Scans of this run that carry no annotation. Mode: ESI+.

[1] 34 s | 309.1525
Peak: 129.0253 / 206
Peak: 181.0484 / 1000
Peak: 225.0752 / 654
Peak: 226.0765 / 96
Peak: 231.0641 / 447
Peak: 242.0592 / 136
Peak: 260.0673 / 213
Peak: 275.0590 / 128
Peak: 275.0907 / 962
Peak: 276.0932 / 175

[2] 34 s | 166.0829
Peak: 91.0537 / 93
Peak: 102.0455 / 49
Peak: 103.0524 / 1000
Peak: 104.0572 / 125
Peak: 106.0651 / 42
Peak: 107.0728 / 41
Peak: 119.0732 / 88
Peak: 120.0455 / 44
Peak: 120.0789 / 717
Peak: 130.0618 / 40

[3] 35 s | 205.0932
Peak: 115.0517 / 135
Peak: 118.0639 / 1000
Peak: 119.0693 / 177
Peak: 130.0643 / 281
Peak: 132.0785 / 229
Peak: 143.0708 / 322
Peak: 144.0797 / 345
Peak: 146.0595 / 603
Peak: 170.0560 / 143
Peak: 178.0527 / 216

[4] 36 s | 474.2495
Peak: 123.0370 / 38
Peak: 129.1031 / 39
Peak: 136.0744 / 56
Peak: 165.0545 / 129
Peak: 222.1118 / 1000
Peak: 223.1124 / 140
Peak: 236.1278 / 103
Peak: 237.1334 / 41
Peak: 293.1872 / 58
Peak: 456.2552 / 39

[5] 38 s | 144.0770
Peak: 112.0173 / 73
Peak: 115.0524 / 998
Peak: 116.0571 / 215
Peak: 117.0575 / 667
Peak: 118.0619 / 93
Peak: 127.0521 / 125
Peak: 128.0518 / 131
Peak: 129.0557 / 86
Peak: 142.0643 / 130
Peak: 144.0791 / 1000

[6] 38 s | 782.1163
Peak: 144.0794 / 1000
Peak: 145.0826 / 127
Peak: 161.1058 / 119
Peak: 622.0289 / 193
Peak: 623.0289 / 47

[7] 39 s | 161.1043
Peak: 91.0525 / 89
Peak: 103.0510 / 62
Peak: 115.0521 / 342
Peak: 116.0569 / 57
Peak: 117.0637 / 237
Peak: 127.0520 / 75
Peak: 143.0715 / 660
Peak: 144.0795 / 1000
Peak: 145.0827 / 184
Peak: 155.0594 / 94

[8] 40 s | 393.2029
Peak: 127.0368 / 94
Peak: 136.0766 / 133
Peak: 139.0363 / 164
Peak: 144.0774 / 142
Peak: 153.0207 / 285
Peak: 179.0328 / 140
Peak: 223.0585 / 1000
Peak: 224.0616 / 285
Peak: 253.1069 / 125
Peak: 347.1815 / 145

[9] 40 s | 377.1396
Peak: 133.9688 / 125
Peak: 144.0791 / 100
Peak: 172.0838 / 209
Peak: 200.0824 / 109
Peak: 216.0752 / 131
Peak: 217.0820 / 45
Peak: 243.0882 / 1000
Peak: 244.0917 / 146
Peak: 355.1930 / 63
Peak: 359.1360 / 55

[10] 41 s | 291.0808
Peak: 119.0486 / 154
Peak: 123.0427 / 721
Peak: 139.0381 / 1000
Peak: 147.0418 / 252
Peak: 148.0444 / 61
Peak: 151.0373 / 57
Peak: 161.0587 / 149
Peak: 162.0630 / 87
Peak: 189.0627 / 56
Peak: 207.0663 / 104

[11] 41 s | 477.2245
Peak: 134.0625 / 38
Peak: 144.0789 / 37
Peak: 189.0951 / 42
Peak: 202.1060 / 44
Peak: 221.0780 / 149
Peak: 339.2192 / 43
Peak: 459.2882 / 35
Peak: 475.2129 / 45
Peak: 477.2288 / 1000

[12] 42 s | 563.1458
Peak: 107.0465 / 444
Peak: 123.0431 / 371
Peak: 139.0372 / 491
Peak: 147.0420 / 1000
Peak: 189.0540 / 450
Peak: 231.0630 / 482
Peak: 243.0635 / 352
Peak: 255.0643 / 340
Peak: 273.0781 / 507
Peak: 287.0536 / 550

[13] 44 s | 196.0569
Peak: 107.0477 / 228
Peak: 108.0427 / 567
Peak: 109.0432 / 84
Peak: 135.0448 / 89
Peak: 136.0156 / 73
Peak: 136.0396 / 1000
Peak: 137.0440 / 96
Peak: 150.0587 / 77
Peak: 152.0663 / 79
Peak: 178.0468 / 123

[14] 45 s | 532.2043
Peak: 231.0626 / 82
Peak: 265.0854 / 73
Peak: 275.0930 / 141
Peak: 293.0763 / 71
Peak: 297.1106 / 47
Peak: 319.0797 / 55
Peak: 325.1041 / 82
Peak: 326.1120 / 47
Peak: 473.1440 / 1000
Peak: 474.1462 / 212

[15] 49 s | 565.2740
Peak: 107.0474 / 379
Peak: 119.0465 / 412
Peak: 139.0381 / 477
Peak: 147.0425 / 1000
Peak: 167.0312 / 315
Peak: 189.0532 / 430
Peak: 231.0635 / 387
Peak: 273.0762 / 320
Peak: 275.0505 / 343
Peak: 287.0567 / 396

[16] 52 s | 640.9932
Peak: 113.0729 / 68
Peak: 197.0865 / 54
Peak: 199.1088 / 70
Peak: 321.2122 / 61
Peak: 497.9941 / 54
Peak: 582.0258 / 65
Peak: 601.9535 / 114
Peak: 602.0231 / 1000
Peak: 602.9823 / 58
Peak: 603.0256 / 133

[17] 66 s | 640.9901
Peak: 150.0872 / 99
Peak: 219.1468 / 161
Peak: 222.1110 / 438
Peak: 223.1189 / 118
Peak: 293.1812 / 195
Peak: 518.0048 / 110
Peak: 539.9946 / 98
Peak: 602.0223 / 1000
Peak: 603.0214 / 97
Peak: 639.3372 / 197

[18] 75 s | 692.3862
Peak: 371.9744 / 113
Peak: 477.9916 / 103
Peak: 540.0054 / 605
Peak: 541.0168 / 100
Peak: 582.0175 / 136
Peak: 602.0243 / 1000
Peak: 603.0317 / 166
Peak: 622.0382 / 145
Peak: 648.9931 / 162
Peak: 649.5020 / 120

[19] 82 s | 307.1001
Peak: 142.0627 / 113
Peak: 159.0816 / 46
Peak: 160.0954 / 42
Peak: 218.8687 / 56
Peak: 232.0749 / 46
Peak: 233.1045 / 134
Peak: 247.1531 / 44
Peak: 261.1015 / 1000
Peak: 262.1080 / 109
Peak: 289.0957 / 48

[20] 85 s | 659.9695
Peak: 99.0462 / 35
Peak: 175.0450 / 37
Peak: 319.1991 / 31
Peak: 337.2048 / 59
Peak: 602.0181 / 147
Peak: 622.0305 / 40
Peak: 641.0070 / 48
Peak: 657.2566 / 40
Peak: 657.3655 / 1000
Peak: 658.3677 / 414

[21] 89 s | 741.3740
Peak: 622.0427 / 1000
Peak: 719.9352 / 641

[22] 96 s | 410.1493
Peak: 195.0597 / 86
Peak: 256.0960 / 113
Peak: 272.0923 / 355
Peak: 273.0936 / 276
Peak: 285.0993 / 359
Peak: 286.1064 / 156
Peak: 339.2104 / 226
Peak: 374.1361 / 300
Peak: 375.1419 / 226
Peak: 392.1496 / 1000

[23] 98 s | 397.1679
Peak: 115.9574 / 412
Peak: 118.0621 / 165
Peak: 133.9689 / 342
Peak: 167.0234 / 132
Peak: 182.0511 / 195
Peak: 190.0853 / 849
Peak: 191.0863 / 176
Peak: 266.1034 / 109
Peak: 351.1716 / 1000
Peak: 352.1739 / 165

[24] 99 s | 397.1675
Peak: 91.0530 / 65
Peak: 115.9588 / 53
Peak: 118.0611 / 192
Peak: 133.9671 / 90
Peak: 144.0811 / 79
Peak: 164.0672 / 117
Peak: 190.0851 / 1000
Peak: 191.0887 / 85
Peak: 351.1688 / 889
Peak: 352.1725 / 173

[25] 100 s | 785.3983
Peak: 147.0441 / 228
Peak: 331.0817 / 1000
Peak: 332.0835 / 192
Peak: 467.9583 / 128
Peak: 622.0079 / 140

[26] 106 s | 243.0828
Peak: 130.0641 / 89
Peak: 145.0748 / 367
Peak: 157.0625 / 79
Peak: 170.0692 / 413
Peak: 172.0858 / 1000
Peak: 173.0883 / 174
Peak: 198.0663 / 879
Peak: 200.0832 / 111
Peak: 216.0758 / 722
Peak: 217.0783 / 86

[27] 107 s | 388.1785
Peak: 133.0637 / 795
Peak: 151.0361 / 111
Peak: 173.0591 / 104
Peak: 179.0709 / 71
Peak: 191.0703 / 1000
Peak: 192.0709 / 187
Peak: 233.0909 / 74
Peak: 311.1276 / 83
Peak: 353.1498 / 184
Peak: 371.1585 / 140

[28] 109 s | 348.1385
Peak: 107.0488 / 329
Peak: 108.0513 / 56
Peak: 136.0603 / 1000
Peak: 148.0610 / 86
Peak: 177.1008 / 47
Peak: 188.1336 / 47
Peak: 225.0984 / 54
Peak: 242.1010 / 154
Peak: 243.0868 / 119

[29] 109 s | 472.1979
Peak: 110.0715 / 139
Peak: 133.0640 / 96
Peak: 178.0554 / 40
Peak: 178.0969 / 377
Peak: 181.0561 / 48
Peak: 196.1074 / 1000
Peak: 197.1147 / 149
Peak: 243.0833 / 53
Peak: 289.1142 / 50
Peak: 470.2387 / 47

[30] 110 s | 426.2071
Peak: 99.0454 / 291
Peak: 133.0656 / 311
Peak: 173.0842 / 333
Peak: 180.1035 / 294
Peak: 186.1092 / 330
Peak: 210.1165 / 414
Peak: 347.1728 / 324
Peak: 391.1931 / 304
Peak: 423.6949 / 337
Peak: 426.2100 / 1000

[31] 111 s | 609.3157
Peak: 129.0989 / 49
Peak: 135.0895 / 61
Peak: 189.1443 / 51
Peak: 207.1486 / 65
Peak: 222.1111 / 1000
Peak: 223.1130 / 166
Peak: 293.1837 / 171
Peak: 294.1921 / 79
Peak: 371.2012 / 79
Peak: 427.2650 / 80

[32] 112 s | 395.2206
Peak: 170.0911 / 58
Peak: 198.0893 / 104
Peak: 199.0858 / 106
Peak: 201.0962 / 64
Peak: 212.1064 / 174
Peak: 257.1026 / 60
Peak: 272.1281 / 1000
Peak: 273.1275 / 176
Peak: 337.2050 / 65
Peak: 381.1718 / 84

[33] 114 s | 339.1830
Peak: 103.0554 / 21
Peak: 105.0339 / 25
Peak: 122.0602 / 27
Peak: 136.0747 / 607
Peak: 137.0700 / 42
Peak: 138.0870 / 23
Peak: 164.0697 / 1000
Peak: 165.0727 / 66
Peak: 165.1114 / 32
Peak: 182.0813 / 135

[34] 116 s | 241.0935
Peak: 103.0535 / 32
Peak: 129.0457 / 34
Peak: 154.0642 / 317
Peak: 155.0634 / 82
Peak: 172.0856 / 26
Peak: 180.0626 / 59
Peak: 181.0750 / 903
Peak: 182.0804 / 203
Peak: 199.0856 / 1000
Peak: 200.0906 / 174

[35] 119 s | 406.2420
Peak: 130.0629 / 53
Peak: 144.0793 / 157
Peak: 151.0393 / 61
Peak: 190.0760 / 57
Peak: 261.1025 / 1000
Peak: 262.1068 / 197
Peak: 289.0959 / 131
Peak: 337.2030 / 107
Peak: 339.2241 / 105
Peak: 348.0851 / 63

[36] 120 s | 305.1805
Peak: 108.0788 / 66
Peak: 120.0793 / 130
Peak: 121.0868 / 111
Peak: 124.0743 / 108
Peak: 138.0894 / 190
Peak: 162.0919 / 91
Peak: 166.0839 / 63
Peak: 180.1016 / 1000
Peak: 181.1007 / 86
Peak: 245.1635 / 150

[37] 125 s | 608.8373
Peak: 166.0854 / 125
Peak: 180.1007 / 119
Peak: 305.1552 / 116
Peak: 345.1455 / 114
Peak: 345.1807 / 982
Peak: 349.1931 / 116
Peak: 470.2648 / 1000
Peak: 471.2702 / 183
Peak: 486.2573 / 681
Peak: 487.2614 / 150

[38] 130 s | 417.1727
Peak: 107.0477 / 522
Peak: 108.0504 / 45
Peak: 130.0636 / 229
Peak: 146.0588 / 130
Peak: 188.0698 / 1000
Peak: 189.0728 / 126
Peak: 234.0912 / 161
Peak: 248.1062 / 39
Peak: 294.1117 / 333
Peak: 295.1152 / 51

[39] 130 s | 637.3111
Peak: 271.1408 / 30
Peak: 343.1649 / 500
Peak: 344.1735 / 1000
Peak: 345.1752 / 220
Peak: 469.2604 / 170
Peak: 470.2625 / 63
Peak: 512.2409 / 118
Peak: 513.2391 / 26
Peak: 602.0261 / 28
Peak: 637.3200 / 213

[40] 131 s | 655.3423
Peak: 133.0854 / 465
Peak: 155.0684 / 321
Peak: 261.1323 / 251
Peak: 305.1551 / 454
Peak: 349.1824 / 239
Peak: 393.2115 / 415
Peak: 437.2341 / 339
Peak: 652.3525 / 1000
Peak: 652.8526 / 609
Peak: 653.3371 / 310

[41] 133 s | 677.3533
Peak: 89.0591 / 598
Peak: 133.0836 / 1000
Peak: 236.1307 / 542
Peak: 305.1567 / 843
Peak: 349.1885 / 538
Peak: 437.2372 / 911
Peak: 481.2572 / 687
Peak: 674.3646 / 860
Peak: 674.8652 / 720
Peak: 675.3578 / 513

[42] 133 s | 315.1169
Peak: 105.0661 / 141
Peak: 107.0482 / 1000
Peak: 123.0424 / 642
Peak: 133.0641 / 961
Peak: 145.0642 / 422
Peak: 149.0587 / 750
Peak: 161.0597 / 543
Peak: 175.0710 / 129
Peak: 203.0664 / 129
Peak: 279.1007 / 157

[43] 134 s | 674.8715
Peak: 133.0834 / 848
Peak: 177.1137 / 599
Peak: 236.1277 / 1000
Peak: 261.1383 / 601
Peak: 305.1579 / 586
Peak: 393.2108 / 931
Peak: 437.2343 / 913
Peak: 481.2582 / 637
Peak: 525.2861 / 831
Peak: 569.3158 / 632

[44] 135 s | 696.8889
Peak: 133.0837 / 1000
Peak: 177.1141 / 353
Peak: 261.1306 / 617
Peak: 305.1550 / 345
Peak: 349.1799 / 373
Peak: 393.2111 / 420
Peak: 437.2320 / 634
Peak: 481.2579 / 742
Peak: 525.2903 / 650
Peak: 569.3163 / 402

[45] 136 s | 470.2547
Peak: 110.0681 / 40
Peak: 126.0891 / 43
Peak: 166.0845 / 147
Peak: 178.0852 / 76
Peak: 180.1034 / 64
Peak: 272.1471 / 46
Peak: 285.1649 / 40
Peak: 344.1760 / 83
Peak: 345.1808 / 1000
Peak: 346.1829 / 277

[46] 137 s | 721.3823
Peak: 133.0852 / 146
Peak: 177.1114 / 119
Peak: 217.1044 / 94
Peak: 349.1825 / 123
Peak: 437.2354 / 102
Peak: 481.2604 / 116
Peak: 718.3826 / 209
Peak: 718.8886 / 144
Peak: 719.3923 / 128
Peak: 721.3906 / 1000

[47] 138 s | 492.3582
Peak: 128.0691 / 184
Peak: 156.1002 / 23
Peak: 281.2259 / 28
Peak: 299.2379 / 29
Peak: 474.3571 / 1000
Peak: 475.3599 / 292
Peak: 476.3653 / 39

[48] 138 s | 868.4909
Peak: 129.0525 / 44
Peak: 168.0982 / 16
Peak: 180.1031 / 20
Peak: 253.1953 / 48
Peak: 271.2029 / 20
Peak: 529.3793 / 16
Peak: 850.5040 / 60
Peak: 851.4855 / 17
Peak: 866.4727 / 22
Peak: 868.5030 / 1000

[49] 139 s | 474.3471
Peak: 128.0696 / 637
Peak: 163.0824 / 220
Peak: 179.0772 / 185
Peak: 183.1090 / 204
Peak: 268.0954 / 204
Peak: 345.1773 / 250
Peak: 346.1800 / 1000
Peak: 347.2011 / 259
Peak: 471.2603 / 281
Peak: 472.2635 / 348

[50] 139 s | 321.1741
Peak: 108.0794 / 702
Peak: 126.0894 / 211
Peak: 136.0742 / 857
Peak: 150.0908 / 1000
Peak: 151.0931 / 131
Peak: 168.1005 / 470
Peak: 178.0867 / 289
Peak: 196.0975 / 244
Peak: 233.1626 / 82
Peak: 261.1557 / 72

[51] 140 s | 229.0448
Peak: 128.0604 / 391
Peak: 129.0669 / 174
Peak: 131.0474 / 90
Peak: 139.0533 / 208
Peak: 155.0575 / 102
Peak: 157.0636 / 1000
Peak: 158.0677 / 187
Peak: 173.0581 / 73
Peak: 184.0515 / 151
Peak: 185.0577 / 359

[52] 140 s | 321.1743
Peak: 108.0788 / 964
Peak: 126.0902 / 243
Peak: 136.0746 / 1000
Peak: 137.0773 / 100
Peak: 150.0899 / 999
Peak: 151.0940 / 114
Peak: 168.1004 / 536
Peak: 178.0841 / 344
Peak: 196.0961 / 294
Peak: 233.1656 / 121

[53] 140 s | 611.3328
Peak: 301.1553 / 84
Peak: 329.1510 / 71
Peak: 343.1655 / 195
Peak: 344.1704 / 494
Peak: 345.1725 / 99
Peak: 468.2488 / 1000
Peak: 469.2516 / 311
Peak: 486.2551 / 56
Peak: 593.3322 / 486
Peak: 594.3345 / 201

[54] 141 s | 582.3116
Peak: 89.0601 / 200
Peak: 133.0859 / 1000
Peak: 177.1127 / 275
Peak: 180.0986 / 179
Peak: 221.1402 / 290
Peak: 228.0403 / 205
Peak: 558.0190 / 376
Peak: 579.3127 / 246
Peak: 579.8195 / 441
Peak: 580.3276 / 171

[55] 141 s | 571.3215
Peak: 87.0434 / 142
Peak: 89.0563 / 340
Peak: 133.0843 / 1000
Peak: 134.0876 / 108
Peak: 144.0769 / 109
Peak: 177.1111 / 721
Peak: 229.0508 / 130
Peak: 283.1734 / 136
Peak: 287.1451 / 135
Peak: 331.1729 / 121

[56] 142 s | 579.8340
Peak: 123.0431 / 178
Peak: 133.0844 / 818
Peak: 161.1348 / 197
Peak: 166.0903 / 181
Peak: 177.1107 / 1000
Peak: 221.1355 / 233
Peak: 222.1458 / 203
Peak: 255.2087 / 566
Peak: 560.3992 / 345
Peak: 561.3829 / 194

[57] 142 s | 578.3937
Peak: 133.0889 / 198
Peak: 161.1300 / 507
Peak: 177.1111 / 227
Peak: 255.2113 / 1000
Peak: 256.2124 / 200
Peak: 273.2237 / 150
Peak: 435.2696 / 157
Peak: 560.3961 / 633
Peak: 561.3915 / 136
Peak: 576.3824 / 352

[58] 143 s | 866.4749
Peak: 253.1967 / 1000

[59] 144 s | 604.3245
Peak: 89.0599 / 320
Peak: 133.0847 / 1000
Peak: 144.0748 / 275
Peak: 166.0899 / 452
Peak: 177.1101 / 833
Peak: 221.1380 / 355
Peak: 283.1729 / 484
Peak: 339.2187 / 275
Peak: 398.3429 / 975
Peak: 601.8344 / 277

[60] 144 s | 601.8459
Peak: 89.0592 / 214
Peak: 133.0829 / 1000
Peak: 161.0621 / 114
Peak: 177.1115 / 849
Peak: 178.1136 / 199
Peak: 221.1354 / 307
Peak: 283.1732 / 351
Peak: 339.2128 / 166
Peak: 398.3391 / 654
Peak: 399.3448 / 284

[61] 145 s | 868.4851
Peak: 866.4877 / 1000

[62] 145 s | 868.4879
Peak: 866.4902 / 1000

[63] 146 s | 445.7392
Peak: 98.0959 / 53
Peak: 161.1309 / 144
Peak: 207.0514 / 50
Peak: 255.2081 / 210
Peak: 273.2210 / 397
Peak: 383.2921 / 76
Peak: 398.3402 / 368
Peak: 399.3468 / 201
Peak: 430.3304 / 1000
Peak: 431.3320 / 91

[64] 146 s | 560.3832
Peak: 558.3795 / 1000

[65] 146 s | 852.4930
Peak: 850.4941 / 1000

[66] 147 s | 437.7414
Peak: 147.0383 / 274
Peak: 163.0278 / 379
Peak: 177.1094 / 260
Peak: 207.0538 / 739
Peak: 233.0676 / 586
Peak: 240.1145 / 273
Peak: 251.0801 / 1000
Peak: 277.0934 / 738
Peak: 321.1218 / 385
Peak: 398.3439 / 825

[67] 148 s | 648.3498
Peak: 89.0571 / 172
Peak: 133.0844 / 1000
Peak: 144.0773 / 253
Peak: 177.1112 / 642
Peak: 188.1036 / 131
Peak: 221.1369 / 189
Peak: 283.1745 / 142
Peak: 645.3588 / 250
Peak: 645.8543 / 281
Peak: 646.3655 / 202

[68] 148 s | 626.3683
Peak: 133.0848 / 108
Peak: 343.1643 / 89
Peak: 344.1717 / 249
Peak: 468.2481 / 530
Peak: 469.2522 / 211
Peak: 541.0094 / 103
Peak: 593.3329 / 253
Peak: 594.3351 / 109
Peak: 623.0332 / 1000
Peak: 624.0326 / 288

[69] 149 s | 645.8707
Peak: 89.0578 / 308
Peak: 133.0851 / 1000
Peak: 134.0895 / 94
Peak: 166.0883 / 133
Peak: 177.1123 / 494
Peak: 188.1078 / 110
Peak: 199.1266 / 114
Peak: 221.1368 / 135
Peak: 283.1741 / 109
Peak: 644.0073 / 159

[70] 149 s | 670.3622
Peak: 89.0574 / 409
Peak: 133.0844 / 1000
Peak: 144.0755 / 455
Peak: 166.0892 / 350
Peak: 177.1103 / 952
Peak: 188.1023 / 256
Peak: 221.1376 / 285
Peak: 667.3699 / 816
Peak: 667.8673 / 519
Peak: 668.3721 / 391

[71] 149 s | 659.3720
Peak: 89.0591 / 261
Peak: 131.0681 / 76
Peak: 133.0844 / 1000
Peak: 144.0760 / 91
Peak: 175.0959 / 93
Peak: 177.1105 / 678
Peak: 221.1392 / 353
Peak: 222.1381 / 76
Peak: 243.1212 / 76
Peak: 283.1744 / 119

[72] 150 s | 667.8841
Peak: 89.0589 / 226
Peak: 133.0847 / 1000
Peak: 144.0754 / 290
Peak: 166.0910 / 132
Peak: 177.1125 / 524
Peak: 188.1032 / 240
Peak: 221.1389 / 282
Peak: 283.1782 / 103
Peak: 375.1987 / 103
Peak: 622.0328 / 111

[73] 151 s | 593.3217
Peak: 166.0852 / 28
Peak: 343.1649 / 303
Peak: 344.1721 / 655
Peak: 345.1792 / 520
Peak: 346.1828 / 68
Peak: 468.2494 / 107
Peak: 469.2557 / 117
Peak: 470.2646 / 1000
Peak: 471.2675 / 192

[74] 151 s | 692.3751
Peak: 133.0853 / 1000
Peak: 144.0765 / 718
Peak: 166.0917 / 495
Peak: 177.1125 / 607
Peak: 188.1030 / 448
Peak: 210.1151 / 195
Peak: 221.1390 / 255
Peak: 689.3801 / 805
Peak: 689.8815 / 795
Peak: 690.3893 / 418

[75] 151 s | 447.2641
Peak: 89.0579 / 190
Peak: 133.0845 / 348
Peak: 161.1312 / 212
Peak: 177.1125 / 153
Peak: 178.0848 / 62
Peak: 271.2037 / 80
Peak: 273.2212 / 82
Peak: 430.2400 / 57
Peak: 430.3327 / 1000
Peak: 431.3340 / 274

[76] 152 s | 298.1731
Peak: 126.0902 / 284
Peak: 152.0688 / 337
Peak: 166.0851 / 688
Peak: 211.1228 / 297
Peak: 212.1311 / 314
Peak: 213.1382 / 370
Peak: 225.1386 / 339
Peak: 271.1426 / 295
Peak: 285.1587 / 1000
Peak: 286.1654 / 281

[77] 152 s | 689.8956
Peak: 89.0571 / 270
Peak: 117.0924 / 80
Peak: 133.0850 / 1000
Peak: 144.0756 / 126
Peak: 146.0934 / 71
Peak: 177.1122 / 595
Peak: 221.1374 / 148
Peak: 283.1711 / 66
Peak: 399.1035 / 60
Peak: 689.8887 / 61

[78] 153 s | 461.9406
Peak: 87.0430 / 101
Peak: 89.0569 / 338
Peak: 102.0643 / 92
Peak: 113.0596 / 79
Peak: 117.0903 / 107
Peak: 133.0858 / 1000
Peak: 134.0906 / 125
Peak: 177.1116 / 423
Peak: 229.0550 / 78
Peak: 233.0736 / 83

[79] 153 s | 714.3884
Peak: 89.0589 / 159
Peak: 133.0848 / 517
Peak: 144.0759 / 120
Peak: 166.0869 / 84
Peak: 177.1114 / 345
Peak: 207.0646 / 282
Peak: 221.1387 / 114
Peak: 251.0916 / 1000
Peak: 252.0936 / 155
Peak: 711.3972 / 113

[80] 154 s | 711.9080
Peak: 89.0586 / 151
Peak: 102.0663 / 87
Peak: 133.0849 / 1000
Peak: 146.0926 / 116
Peak: 177.1112 / 496
Peak: 188.1019 / 93
Peak: 207.0647 / 210
Peak: 221.1396 / 130
Peak: 251.0909 / 812
Peak: 252.0937 / 153

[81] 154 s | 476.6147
Peak: 87.0414 / 125
Peak: 89.0575 / 504
Peak: 102.0649 / 93
Peak: 107.0464 / 87
Peak: 133.0850 / 1000
Peak: 159.0982 / 71
Peak: 177.1105 / 408
Peak: 221.1366 / 84
Peak: 239.1513 / 103
Peak: 277.0968 / 78

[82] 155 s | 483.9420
Peak: 89.0579 / 314
Peak: 131.0701 / 113
Peak: 133.0849 / 1000
Peak: 177.1109 / 476
Peak: 221.1386 / 140
Peak: 305.1575 / 155
Peak: 349.1829 / 125
Peak: 393.2083 / 242
Peak: 437.2354 / 260
Peak: 481.2649 / 229

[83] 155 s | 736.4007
Peak: 89.0573 / 213
Peak: 102.0658 / 154
Peak: 133.0850 / 1000
Peak: 144.0760 / 139
Peak: 166.0909 / 176
Peak: 177.1114 / 516
Peak: 221.1362 / 193
Peak: 430.3312 / 198
Peak: 733.4105 / 175
Peak: 733.9146 / 122

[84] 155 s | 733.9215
Peak: 89.0583 / 301
Peak: 102.0661 / 126
Peak: 124.0800 / 86
Peak: 133.0850 / 1000
Peak: 144.0756 / 128
Peak: 166.0906 / 100
Peak: 177.1113 / 750
Peak: 188.1033 / 179
Peak: 221.1362 / 186
Peak: 430.3336 / 88

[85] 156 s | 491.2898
Peak: 87.0421 / 104
Peak: 89.0578 / 562
Peak: 102.0670 / 148
Peak: 133.0848 / 1000
Peak: 134.0888 / 98
Peak: 177.1112 / 378
Peak: 221.1399 / 202
Peak: 299.2347 / 118
Peak: 474.3548 / 354
Peak: 475.3595 / 149

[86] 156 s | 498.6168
Peak: 89.0585 / 354
Peak: 102.0658 / 130
Peak: 133.0842 / 1000
Peak: 177.1105 / 658
Peak: 221.1391 / 183
Peak: 349.1809 / 212
Peak: 393.2091 / 203
Peak: 437.2344 / 198
Peak: 479.2415 / 110
Peak: 481.2604 / 167

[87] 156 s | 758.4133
Peak: 89.0586 / 168
Peak: 133.0836 / 1000
Peak: 144.0760 / 186
Peak: 166.0884 / 162
Peak: 175.0949 / 118
Peak: 177.1109 / 630
Peak: 188.1023 / 198
Peak: 221.1359 / 215
Peak: 755.4131 / 168
Peak: 755.9230 / 170

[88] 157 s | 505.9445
Peak: 87.0437 / 101
Peak: 89.0575 / 328
Peak: 102.0656 / 179
Peak: 133.0849 / 1000
Peak: 134.0873 / 54
Peak: 174.0752 / 51
Peak: 177.1113 / 553
Peak: 221.1394 / 99
Peak: 251.0803 / 69
Peak: 277.0963 / 49

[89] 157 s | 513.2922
Peak: 87.0423 / 126
Peak: 89.0579 / 445
Peak: 102.0658 / 144
Peak: 133.0846 / 1000
Peak: 177.1114 / 615
Peak: 221.1362 / 136
Peak: 367.1435 / 247
Peak: 393.2089 / 174
Peak: 437.2329 / 134
Peak: 481.2637 / 122

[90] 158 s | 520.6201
Peak: 89.0586 / 298
Peak: 102.0661 / 154
Peak: 131.0682 / 122
Peak: 133.0842 / 1000
Peak: 144.0777 / 141
Peak: 177.1116 / 649
Peak: 188.1053 / 117
Peak: 221.1379 / 260
Peak: 283.1754 / 115
Peak: 294.1137 / 170

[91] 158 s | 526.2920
Peak: 89.0583 / 230
Peak: 124.0793 / 140
Peak: 133.0843 / 1000
Peak: 144.0766 / 173
Peak: 177.1110 / 637
Peak: 221.1370 / 164
Peak: 294.1120 / 179
Peak: 437.2381 / 175
Peak: 481.2591 / 184
Peak: 526.2863 / 320

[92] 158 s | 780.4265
Peak: 89.0576 / 316
Peak: 102.0652 / 134
Peak: 133.0847 / 1000
Peak: 144.0769 / 119
Peak: 146.0926 / 155
Peak: 166.0868 / 114
Peak: 177.1115 / 622
Peak: 188.1006 / 166
Peak: 221.1368 / 260
Peak: 777.4380 / 137

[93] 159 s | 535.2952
Peak: 87.0424 / 94
Peak: 89.0578 / 313
Peak: 102.0649 / 150
Peak: 133.0845 / 1000
Peak: 144.0757 / 216
Peak: 166.0887 / 130
Peak: 177.1114 / 738
Peak: 178.1134 / 90
Peak: 221.1348 / 196
Peak: 283.1721 / 88

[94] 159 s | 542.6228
Peak: 89.0585 / 207
Peak: 102.0667 / 188
Peak: 133.0846 / 1000
Peak: 144.0767 / 228
Peak: 177.1115 / 657
Peak: 221.1381 / 254
Peak: 393.2086 / 180
Peak: 525.2866 / 193
Peak: 540.6270 / 245
Peak: 540.9611 / 286

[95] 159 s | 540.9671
Peak: 89.0581 / 257
Peak: 102.0649 / 175
Peak: 133.0839 / 1000
Peak: 144.0759 / 207
Peak: 177.1117 / 662
Peak: 221.1379 / 175
Peak: 393.2089 / 149
Peak: 437.2349 / 170
Peak: 481.2599 / 161
Peak: 525.2876 / 188

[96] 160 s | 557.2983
Peak: 89.0574 / 245
Peak: 133.0839 / 916
Peak: 144.0758 / 447
Peak: 166.0898 / 392
Peak: 177.1109 / 719
Peak: 188.1028 / 218
Peak: 221.1387 / 247
Peak: 251.0793 / 161
Peak: 555.3035 / 948
Peak: 555.6372 / 1000

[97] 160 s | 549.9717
Peak: 89.0576 / 283
Peak: 102.0663 / 161
Peak: 133.0841 / 1000
Peak: 134.0885 / 86
Peak: 144.0759 / 120
Peak: 166.0891 / 63
Peak: 177.1118 / 512
Peak: 188.1014 / 67
Peak: 221.1383 / 145
Peak: 283.1745 / 83

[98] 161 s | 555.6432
Peak: 89.0577 / 223
Peak: 102.0658 / 186
Peak: 124.0788 / 136
Peak: 133.0847 / 1000
Peak: 144.0768 / 167
Peak: 146.0923 / 119
Peak: 166.0901 / 120
Peak: 177.1112 / 513
Peak: 221.1393 / 146
Peak: 555.6374 / 129

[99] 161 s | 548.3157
Peak: 89.0582 / 277
Peak: 102.0648 / 139
Peak: 111.0723 / 49
Peak: 124.0809 / 61
Peak: 133.0843 / 1000
Peak: 134.0885 / 50
Peak: 156.0770 / 57
Peak: 177.1120 / 469
Peak: 221.1371 / 93
Peak: 283.1711 / 50

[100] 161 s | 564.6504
Peak: 89.0585 / 294
Peak: 102.0662 / 175
Peak: 124.0799 / 108
Peak: 133.0845 / 1000
Peak: 144.0778 / 139
Peak: 146.0936 / 78
Peak: 177.1113 / 625
Peak: 178.1169 / 83
Peak: 221.1392 / 167
Peak: 283.1748 / 99

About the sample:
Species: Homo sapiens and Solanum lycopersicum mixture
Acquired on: maXis
This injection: material: mixture of human serum (NIST SRM 1950), human fecal extracts and tomato seedling extract; extract: 70/30 methanol/water, SPE Oasis HLB; serum percent: 0
Study: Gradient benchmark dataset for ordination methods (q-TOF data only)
